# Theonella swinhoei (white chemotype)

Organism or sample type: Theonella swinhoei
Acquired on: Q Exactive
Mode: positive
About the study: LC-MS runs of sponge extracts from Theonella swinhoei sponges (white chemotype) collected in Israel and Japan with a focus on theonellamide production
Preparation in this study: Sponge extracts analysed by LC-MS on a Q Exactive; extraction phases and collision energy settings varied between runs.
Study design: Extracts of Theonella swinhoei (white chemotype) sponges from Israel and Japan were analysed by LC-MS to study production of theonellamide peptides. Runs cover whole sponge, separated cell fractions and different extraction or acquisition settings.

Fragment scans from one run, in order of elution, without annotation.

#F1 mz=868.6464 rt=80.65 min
Peak       M/Z        RA
1          130.159    3
2          133.086    3
3          137.107    2
4          149.023    14
5          157.122    44
6          158.126    3
7          159.138    8
8          173.117    3
9          175.133    100
10         176.136    9
11         193.143    2
12         215.163    3
13         227.201    6
14         233.174    34
15         234.179    3
16         251.185    3
17         255.232    3
18         291.217    5
19         309.227    7
20         313.199    3
21         367.270    5
22         371.238    2
23         389.251    12
24         447.294    12
25         505.336    10
26         563.376    14
27         621.417    14
28         679.457    16
29         737.502    14
30         795.544    15
31         853.589    13

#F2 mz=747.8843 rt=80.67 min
Peak       M/Z        RA
1          157.122    36
2          158.126    5
3          159.138    11
4          173.117    6
5          174.072    4
6          175.133    100
7          176.136    12
8          184.073    25
9          203.093    4
10         215.164    5
11         227.201    5
12         233.174    51
13         234.178    7
14         251.185    4
15         283.262    5
16         291.215    11
17         309.227    4
18         349.259    5
19         367.270    4
20         389.250    10
21         413.266    12
22         447.293    13
23         505.334    13
24         506.339    4
25         563.376    13
26         621.418    15
27         622.422    5
28         679.460    16
29         680.466    5
30         737.503    17
31         738.508    6
32         745.414    5
33         745.533    6
34         745.841    7
35         746.175    6

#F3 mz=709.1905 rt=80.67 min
Peak       M/Z        RA
1          149.023    12
2          157.122    40
3          158.126    5
4          159.138    11
5          165.091    4
6          173.072    4
7          173.117    5
8          174.072    7
9          175.070    3
10         175.133    100
11         176.136    12
12         193.143    3
13         203.092    5
14         227.200    43
15         228.204    7
16         231.114    4
17         232.113    6
18         233.174    47
19         234.178    7
20         249.063    3
21         251.185    6
22         291.216    13
23         305.103    3
24         309.225    5
25         349.258    4
26         367.269    6
27         389.252    4
28         413.267    4
29         425.310    3
30         447.293    5
31         505.334    6
32         563.377    6
33         621.419    7
34         679.460    6
35         680.458    4
36         707.490    16

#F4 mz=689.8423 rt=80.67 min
Peak       M/Z        RA
1          149.023    28
2          157.122    38
3          158.126    4
4          159.138    10
5          167.034    4
6          173.117    6
7          174.072    3
8          175.133    100
9          176.136    10
10         215.164    4
11         227.200    15
12         232.113    3
13         233.174    48
14         234.178    7
15         251.185    6
16         255.232    5
17         283.263    5
18         291.215    10
19         301.140    5
20         309.226    5
21         309.279    4
22         349.259    5
23         367.268    5
24         389.251    11
25         413.265    7
26         425.310    4
27         447.292    15
28         448.296    3
29         505.335    16
30         506.335    3
31         563.376    12
32         564.381    4
33         621.417    11
34         622.420    5
35         679.460    12
36         680.465    4

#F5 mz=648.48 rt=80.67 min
Peak       M/Z        RA
1          203.093    30
2          227.200    34
3          232.113    17
4          233.174    100
5          255.232    26
6          265.961    31
7          269.247    16
8          283.263    16
9          363.790    17
10         381.803    27
11         389.251    38
12         408.787    35
13         409.265    39
14         413.264    17
15         426.795    66
16         438.286    41
17         438.790    16
18         441.292    60
19         447.291    55
20         467.309    39
21         496.326    30
22         496.832    18
23         505.334    53
24         525.352    17
25         545.369    15
26         563.377    61
27         621.415    52
28         622.423    31
29         646.492    57

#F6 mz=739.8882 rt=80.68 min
Peak       M/Z        RA
1          157.122    19
2          159.138    5
3          167.055    5
4          171.138    4
5          173.117    4
6          175.133    46
7          176.137    4
8          225.043    3
9          227.200    6
10         233.175    24
11         239.095    4
12         264.065    4
13         291.215    5
14         299.062    20
15         300.061    3
16         309.227    3
17         313.199    3
18         331.208    3
19         344.976    6
20         359.028    10
21         362.138    3
22         367.268    3
23         389.250    12
24         447.293    15
25         448.297    3
26         505.334    18
27         506.340    4
28         545.367    3
29         563.377    17
30         564.383    4
31         621.417    19
32         622.421    6
33         679.460    21
34         680.462    6
35         737.502    100

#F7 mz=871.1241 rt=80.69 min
Peak       M/Z        RA
1          149.023    34
2          157.122    39
3          175.133    92
4          176.136    13
5          233.175    35
6          255.156    8
7          313.197    17
8          331.207    20
9          371.238    18
10         389.250    57
11         390.254    12
12         429.281    7
13         447.293    85
14         448.296    13
15         505.334    88
16         506.337    22
17         563.376    74
18         564.384    35
19         603.408    12
20         619.407    7
21         621.418    100
22         622.420    31
23         677.441    15
24         679.459    91
25         680.461    38
26         737.502    98
27         738.507    42
28         739.507    13
29         795.546    71
30         796.543    32
31         797.547    15
32         853.585    53
33         854.592    31
34         855.586    8
35         869.586    8

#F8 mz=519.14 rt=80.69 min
Peak       M/Z        RA
1          147.102    3
2          149.045    20
3          150.045    2
4          157.122    2
5          167.055    15
6          175.096    2
7          175.132    4
8          177.112    21
9          221.138    3
10         223.064    6
11         225.042    9
12         239.095    7
13         281.050    11
14         282.050    2
15         283.027    5
16         299.061    100
17         300.062    24
18         301.059    12
19         344.976    26
20         345.976    7
21         346.975    4
22         357.208    2
23         359.028    8
24         360.028    3
25         413.266    5
26         414.268    3
27         415.037    3

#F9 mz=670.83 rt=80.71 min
Peak       M/Z        RA
1          149.023    63
2          157.122    34
3          159.138    9
4          167.055    8
5          175.133    84
6          176.136    9
7          225.043    12
8          227.200    100
9          233.175    44
10         253.141    8
11         283.263    13
12         285.009    26
13         286.010    10
14         287.007    7
15         291.215    8
16         299.062    20
17         300.062    8
18         301.058    7
19         311.295    8
20         331.209    7
21         355.070    23
22         356.070    10
23         357.069    7
24         359.028    24
25         360.028    17
26         361.026    21
27         389.251    19
28         390.254    7
29         447.292    23
30         448.296    10
31         505.335    21
32         506.337    11
33         563.376    20
34         564.380    10
35         621.418    19
36         622.422    9

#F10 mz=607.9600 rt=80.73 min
Peak       M/Z        RA
1          173.117    6
2          175.133    100
3          176.136    9
4          177.112    17
5          217.104    12
6          219.211    7
7          223.063    5
8          227.200    5
9          233.174    46
10         234.177    6
11         237.220    6
12         239.094    9
13         251.185    7
14         265.962    5
15         285.009    37
16         286.009    5
17         291.216    10
18         299.061    17
19         309.226    9
20         313.199    10
21         331.210    9
22         355.070    41
23         356.070    8
24         359.028    12
25         367.269    10
26         371.239    6
27         389.250    34
28         390.252    3
29         429.281    7
30         447.292    39
31         448.295    7
32         487.325    6
33         503.313    4
34         505.334    32
35         506.336    7
36         563.376    29

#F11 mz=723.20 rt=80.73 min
Peak       M/Z        RA
1          199.169    4
2          215.165    11
3          227.200    5
4          231.157    7
5          233.174    100
6          234.178    13
7          247.205    9
8          251.185    15
9          255.231    4
10         291.212    27
11         309.226    18
12         331.207    5
13         349.259    10
14         367.269    24
15         389.250    16
16         407.297    4
17         425.310    18
18         447.291    18
19         467.305    4
20         483.356    4
21         495.264    13
22         496.326    4
23         505.334    17
24         506.337    4
25         545.365    4
26         551.326    5
27         552.332    4
28         554.368    5
29         561.364    3
30         563.375    21
31         564.382    4
32         621.418    16
33         622.422    4
34         679.461    18
35         680.465    4
36         721.474    23

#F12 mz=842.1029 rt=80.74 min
Peak       M/Z        RA
1          117.091    100
2          118.095    8
3          133.086    8
4          149.023    21
5          157.122    31
6          175.133    59
7          227.200    12
8          233.174    22
9          313.199    11
10         331.209    13
11         371.239    7
12         389.250    37
13         390.254    8
14         447.292    44
15         448.296    13
16         503.320    7
17         505.335    46
18         506.338    13
19         545.365    8
20         563.377    42
21         564.380    13
22         621.418    40
23         622.424    16
24         679.460    47
25         680.465    18
26         735.489    7
27         737.500    47
28         738.505    17
29         795.543    39
30         796.547    19
